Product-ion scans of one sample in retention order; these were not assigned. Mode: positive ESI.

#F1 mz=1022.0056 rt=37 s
# mz	rel_int
101.0053	23.21
138.0452	24.30
449.7908	22.66
536.4208	16.03
796.2771	19.89
879.9952	25.98
943.9977	100.00
944.0993	21.55
944.9908	18.79
946.9820	16.03

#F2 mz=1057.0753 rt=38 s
# mz	rel_int
136.0699	61.43
348.3686	22.84
534.8223	38.57
774.6836	33.86
922.0114	25.98
924.2550	26.78
943.9874	100.00
944.4846	27.56
1027.2740	25.20
1039.9700	26.78

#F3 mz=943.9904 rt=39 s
# mz	rel_int
508.8081	48.36
582.7177	22.95
590.9192	17.21
719.6235	26.22
737.6000	24.58
740.9446	27.88
791.0233	36.06
817.5757	33.62
851.6323	18.03
943.9911	100.00

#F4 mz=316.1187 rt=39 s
# mz	rel_int
98.8723	52.00
104.0587	54.00
126.0093	41.99
136.1226	43.99
156.0199	46.00
199.8087	58.01
244.0564	45.00
260.0553	100.00
262.0578	42.99
316.1142	75.98

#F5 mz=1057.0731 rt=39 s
# mz	rel_int
133.9830	44.26
136.0731	70.51
140.0661	29.52
488.8226	23.77
666.7210	25.42
853.6898	25.42
919.5656	29.52
943.9941	100.00
944.9918	38.53
945.7578	29.52

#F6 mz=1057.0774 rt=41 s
# mz	rel_int
136.0742	50.00
137.0811	29.49
223.0845	20.50
666.6646	27.49
863.5174	18.99
907.7857	21.00
944.0016	100.00
944.9910	22.00
983.3344	20.00
1038.8989	22.00

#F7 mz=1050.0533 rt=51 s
# mz	rel_int
129.0560	100.00
302.2174	36.67
413.8432	36.67
584.7560	44.43
639.8351	34.45
727.9601	32.23
777.6997	33.33
889.2178	41.11
1005.8995	37.77
1023.9459	35.55

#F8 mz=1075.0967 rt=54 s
# mz	rel_int
111.8477	30.69
154.0932	100.00
157.0800	73.29
158.0426	46.53
200.9553	37.62
621.7941	33.67
651.0663	30.69
708.6340	31.69
760.6594	35.64
835.1578	33.67

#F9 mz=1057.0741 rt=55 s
# mz	rel_int
132.0775	19.67
136.0707	34.28
137.0705	26.98
140.0636	33.15
248.0682	25.85
742.3207	25.85
773.0830	19.10
863.0369	21.91
944.0000	100.00
944.9870	34.28

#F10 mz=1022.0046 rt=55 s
# mz	rel_int
98.0545	20.54
283.1510	15.67
632.8511	15.67
727.0477	20.00
882.0034	22.17
943.8114	18.38
943.9974	100.00
944.9892	28.10
983.9451	17.83
1006.0507	29.74

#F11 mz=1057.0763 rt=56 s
# mz	rel_int
136.0725	55.18
138.0756	17.24
302.8859	15.94
496.3145	16.38
553.2901	17.24
567.0930	21.12
708.0145	16.38
866.2037	19.40
944.0035	100.00
1022.0242	18.97

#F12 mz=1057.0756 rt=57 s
# mz	rel_int
74.9563	23.03
79.9214	31.52
136.0700	24.85
137.0716	31.52
910.9727	23.63
938.4509	23.03
943.9933	100.00
944.9960	31.52
945.9780	27.27
947.0129	24.85

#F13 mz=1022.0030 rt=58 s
# mz	rel_int
101.0013	30.83
203.0488	24.17
384.8285	28.34
429.9632	43.33
519.4952	33.33
611.7008	25.83
677.9616	34.16
943.9905	100.00
944.9927	39.16
947.0129	30.00

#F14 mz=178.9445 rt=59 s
# mz	rel_int
46.9839	34.40
54.0124	40.87
88.9535	52.69
101.0054	100.00
121.8460	5.38
127.0729	62.35
140.9556	52.69
158.9825	51.61

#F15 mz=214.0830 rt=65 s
# mz	rel_int
101.0012	26.37
116.1081	48.83
136.0732	100.00
137.0716	35.67
168.9724	21.70
170.0375	31.01
188.0573	27.12

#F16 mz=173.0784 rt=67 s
# mz	rel_int
114.0836	88.87
116.9311	100.00
134.9357	73.34
138.9587	66.65
152.9990	20.00
153.0236	62.21
156.9660	82.23
157.0857	84.42
167.9572	62.21

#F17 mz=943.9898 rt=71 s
# mz	rel_int
50.9968	28.93
452.0096	32.23
526.1440	29.76
540.7950	29.76
616.2032	27.27
638.1297	26.44
678.0181	27.27
796.8273	34.72
826.4832	31.40
943.9830	100.00

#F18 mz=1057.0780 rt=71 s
# mz	rel_int
115.9645	27.00
120.9862	33.33
136.0720	100.00
247.9585	31.62
469.3794	25.29
786.1376	27.59
844.0800	25.29
943.9803	92.53
944.9930	33.33
995.9692	35.06

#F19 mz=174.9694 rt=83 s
# mz	rel_int
73.0285	44.68
96.9637	36.18
106.9919	38.31
116.9754	47.88
120.9380	31.91
138.9564	25.54
156.9620	100.00
171.9767	51.07

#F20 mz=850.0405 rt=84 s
# mz	rel_int
140.9555	56.40
162.9622	54.25
375.8115	36.18
383.9581	53.17
495.9463	28.74
564.9571	29.79
675.9727	31.91
692.7073	29.79
808.0056	100.00
808.9928	46.80

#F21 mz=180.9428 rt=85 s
# mz	rel_int
97.9650	100.00
100.9953	52.20
113.9669	38.04
137.0437	45.65
148.0638	48.90

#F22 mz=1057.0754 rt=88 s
# mz	rel_int
136.0697	100.00
140.9036	26.64
286.9013	17.75
787.8301	22.49
855.9886	18.35
872.7245	26.03
904.9811	20.12
943.9994	82.23
944.0997	21.30
944.9880	31.37

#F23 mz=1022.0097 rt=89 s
# mz	rel_int
101.0074	61.52
437.3661	56.74
494.8568	31.74
530.4952	49.05
747.6237	27.88
769.6398	34.62
941.3068	25.95
943.9689	100.00
944.9914	32.69
945.9904	25.95

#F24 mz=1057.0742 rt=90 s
# mz	rel_int
129.0979	22.96
136.0709	45.92
180.0167	23.47
584.0540	32.64
715.7521	32.15
900.7585	25.00
943.9777	100.00
944.0759	28.05
944.9918	37.74
945.9946	33.15

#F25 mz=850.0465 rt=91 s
# mz	rel_int
348.9559	23.57
359.9539	21.42
399.8288	33.57
642.7541	23.57
650.0818	22.85
653.5729	24.28
674.0491	26.44
695.9802	21.42
808.0029	100.00
808.9760	28.56

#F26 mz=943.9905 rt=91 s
# mz	rel_int
213.9783	52.25
393.4388	39.99
442.4716	63.33
540.7213	46.66
557.7938	39.99
561.5514	50.00
623.0060	37.77
810.9473	38.89
922.0081	39.99
944.0000	100.00

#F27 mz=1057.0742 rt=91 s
# mz	rel_int
136.0727	64.50
137.0717	19.63
557.7421	18.69
791.0007	18.23
797.9125	24.30
865.8289	18.23
943.9952	100.00
944.9069	17.76
944.9724	29.44
995.9599	18.69

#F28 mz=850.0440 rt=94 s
# mz	rel_int
122.9933	60.01
183.0766	45.26
307.9783	44.21
349.9604	47.36
359.9349	57.91
574.0293	52.64
580.7250	41.06
675.9904	41.06
689.7348	42.11
807.9980	100.00

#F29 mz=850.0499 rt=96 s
# mz	rel_int
341.0035	48.41
348.8624	43.16
356.9087	49.46
493.0069	46.31
624.8197	45.26
675.9675	39.99
680.7360	35.79
807.9896	100.00
809.0201	43.16
813.0447	35.79

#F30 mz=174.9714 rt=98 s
# mz	rel_int
61.0100	24.46
107.9852	33.11
114.0880	23.02
126.0225	39.58
138.9351	38.84
145.0900	28.78
156.9584	100.00
157.9575	35.96
174.9722	65.48

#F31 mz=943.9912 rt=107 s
# mz	rel_int
107.9625	30.05
175.9964	25.44
363.1290	18.49
435.8310	31.79
657.0933	18.49
658.1244	17.92
697.1670	19.08
703.2819	17.92
900.0710	20.23
943.9922	100.00

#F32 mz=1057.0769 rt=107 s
# mz	rel_int
136.0712	76.22
137.0763	23.17
237.9444	21.95
697.6769	25.00
757.2595	21.95
874.6652	21.34
943.9888	100.00
944.9527	23.78
945.0123	50.00
1039.9630	24.39

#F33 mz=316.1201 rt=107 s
# mz	rel_int
107.0450	54.44
112.9048	55.57
121.0694	50.00
141.0193	50.00
168.0733	55.57
217.0403	46.66
219.0195	58.89
245.8474	51.12
260.0576	100.00
262.0665	62.21

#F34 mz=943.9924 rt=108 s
# mz	rel_int
137.0670	21.26
150.9697	21.26
254.9559	17.24
386.4740	20.12
657.9664	24.71
664.6409	19.54
690.8802	19.54
816.6309	18.40
902.0073	20.69
943.9995	100.00

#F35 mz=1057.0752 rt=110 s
# mz	rel_int
136.0710	94.14
137.0809	16.66
140.0660	22.07
154.0816	21.17
263.9581	22.52
591.1267	20.72
804.2552	25.68
943.9891	100.00
944.9877	29.27
1013.4132	20.28

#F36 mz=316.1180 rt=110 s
# mz	rel_int
70.0954	58.98
106.9700	56.01
107.0449	100.00
107.0750	50.00
119.0831	89.01
134.1073	56.98
141.0334	50.00
257.0592	52.00
260.0563	60.01
316.1215	49.00

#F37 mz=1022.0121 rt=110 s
# mz	rel_int
133.9852	29.08
498.0805	20.57
498.2759	58.15
500.9810	30.49
823.6873	28.37
841.1389	22.69
943.9929	100.00
944.9490	18.44
945.0059	26.25
983.9512	31.91

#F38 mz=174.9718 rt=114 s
# mz	rel_int
57.9175	47.17
68.9866	39.62
81.9646	41.50
90.9032	32.08
106.9885	36.79
138.9522	100.00
140.9531	44.34
145.0709	33.96
152.8882	34.91
156.9605	34.91

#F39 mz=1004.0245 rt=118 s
# mz	rel_int
157.0757	36.28
536.7893	25.66
552.4987	28.32
748.4667	44.24
751.9394	22.12
778.7603	27.44
790.7426	25.66
862.5164	24.78
943.9649	100.00
944.0060	29.20

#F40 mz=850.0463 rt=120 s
# mz	rel_int
225.1044	19.25
503.9211	18.18
515.8311	24.06
547.5786	21.92
553.0415	19.79
563.9827	19.25
632.7058	18.71
655.9661	17.65
807.9878	100.00
809.0194	19.79

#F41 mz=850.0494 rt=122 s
# mz	rel_int
133.0996	37.04
175.9908	29.64
267.0098	31.86
437.7902	26.66
596.1459	22.96
657.8944	25.20
659.8052	25.20
700.7398	28.15
807.9882	100.00
808.9866	28.15

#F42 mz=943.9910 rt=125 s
# mz	rel_int
135.0032	26.44
268.9094	21.26
500.7628	26.44
544.6716	32.76
546.7360	23.56
692.2043	30.47
751.9942	27.00
835.8425	22.41
910.9601	22.41
944.0007	100.00

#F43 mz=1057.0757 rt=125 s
# mz	rel_int
66.0203	36.50
136.0712	73.83
167.8566	24.60
727.9121	32.54
759.3205	25.39
940.2805	26.20
943.9866	100.00
944.0867	50.00
945.0164	45.24
946.0219	52.39

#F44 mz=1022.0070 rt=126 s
# mz	rel_int
208.9708	28.56
241.1174	38.77
665.2258	29.59
679.6569	52.05
719.1265	53.08
815.8118	29.59
901.9951	29.59
943.9868	100.00
944.9771	38.77
1011.9313	30.62

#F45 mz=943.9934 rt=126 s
# mz	rel_int
114.0923	34.28
386.4658	30.00
414.8398	35.72
507.5152	37.13
521.8608	32.15
646.0781	37.13
660.8024	38.57
670.7555	27.15
736.0107	33.57
943.9926	100.00

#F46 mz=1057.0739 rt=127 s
# mz	rel_int
133.0307	21.15
136.0707	40.87
435.9555	24.52
581.0557	26.44
715.8472	17.79
904.1119	20.19
943.9858	100.00
944.1168	15.38
944.9902	22.12
1021.9149	19.23

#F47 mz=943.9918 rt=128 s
# mz	rel_int
107.9646	11.51
158.9623	11.80
431.8800	16.52
514.7468	10.03
545.9543	11.51
616.1191	12.10
706.6801	10.62
732.3760	12.10
920.4523	10.03
943.9855	100.00

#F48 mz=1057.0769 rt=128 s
# mz	rel_int
53.9874	24.06
114.1029	21.92
135.9368	25.66
136.0737	100.00
138.0755	19.79
311.1440	19.25
506.7400	19.25
925.0837	23.00
943.9966	72.71
944.3068	23.00

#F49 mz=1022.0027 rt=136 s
# mz	rel_int
515.9666	24.51
612.7392	37.26
680.6013	34.30
716.6356	43.14
792.8147	23.54
856.8553	32.35
901.9825	29.42
943.9799	100.00
945.0772	27.44
958.5991	30.40

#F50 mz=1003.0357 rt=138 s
# mz	rel_int
259.2002	36.69
436.8454	39.45
595.7571	36.69
669.7405	42.21
719.7561	36.69
725.6902	45.87
857.0361	45.87
943.9690	36.69
943.9782	53.22
944.0071	100.00

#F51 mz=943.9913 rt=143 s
# mz	rel_int
134.9963	26.03
267.0035	19.53
424.4750	24.85
565.9417	23.07
579.9963	18.35
597.9653	18.93
676.6871	24.26
719.1961	29.00
903.0298	18.35
943.9991	100.00

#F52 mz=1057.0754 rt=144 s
# mz	rel_int
136.0716	55.22
137.0764	26.73
494.8256	25.59
524.5156	25.00
880.6744	22.67
943.7324	20.94
943.9915	100.00
944.6008	21.51
944.9865	50.00
945.9778	23.84

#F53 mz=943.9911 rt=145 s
# mz	rel_int
405.2274	16.66
477.2951	17.98
512.7120	12.28
536.7108	15.36
649.2035	20.18
674.7773	14.04
677.9868	11.84
787.0472	10.09
800.0665	14.04
943.9901	100.00

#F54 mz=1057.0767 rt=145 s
# mz	rel_int
136.0722	50.24
137.0739	19.63
347.8893	18.73
596.9723	18.26
627.7290	23.29
651.1575	21.01
718.7205	18.26
943.8723	29.69
943.9973	100.00
944.9902	44.75

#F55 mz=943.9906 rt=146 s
# mz	rel_int
283.1074	54.98
318.8520	39.99
442.5005	43.99
444.6931	46.00
499.4940	45.00
518.8644	39.99
606.0325	46.00
710.8450	47.00
848.0919	40.99
943.9926	100.00

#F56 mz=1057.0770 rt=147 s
# mz	rel_int
136.0741	60.55
218.9622	15.60
633.7276	15.60
789.9928	17.43
875.4481	19.26
895.0559	16.52
930.2062	20.64
943.9916	100.00
945.0487	24.32
949.1325	17.43

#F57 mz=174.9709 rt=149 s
# mz	rel_int
115.9688	27.44
116.9741	23.17
117.9362	22.56
122.9602	21.95
136.0668	26.22
138.9446	20.73
139.9459	30.49
152.0526	33.54
156.9630	100.00
174.9743	30.49

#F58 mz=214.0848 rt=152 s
# mz	rel_int
51.0707	5.21
101.0012	39.58
116.9310	27.08
136.0691	55.22
138.9610	100.00
156.9585	41.67

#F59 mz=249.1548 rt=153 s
# mz	rel_int
134.9546	24.41
136.0714	100.00
149.0632	31.49
153.0210	39.38
166.9552	36.23
168.9232	21.26
180.9337	38.57
195.9280	42.53
198.9176	33.08
199.9295	39.38

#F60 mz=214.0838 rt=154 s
# mz	rel_int
77.9549	47.78
104.9620	38.89
106.9741	47.78
118.9325	54.44
120.9576	42.21
136.0675	100.00
155.0516	57.76
171.1007	61.13
207.9447	36.67

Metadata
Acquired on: maXis
Run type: standard
Extract: methanol
Dose: 10 µM
Title: NIH Pharmacologically Active Library
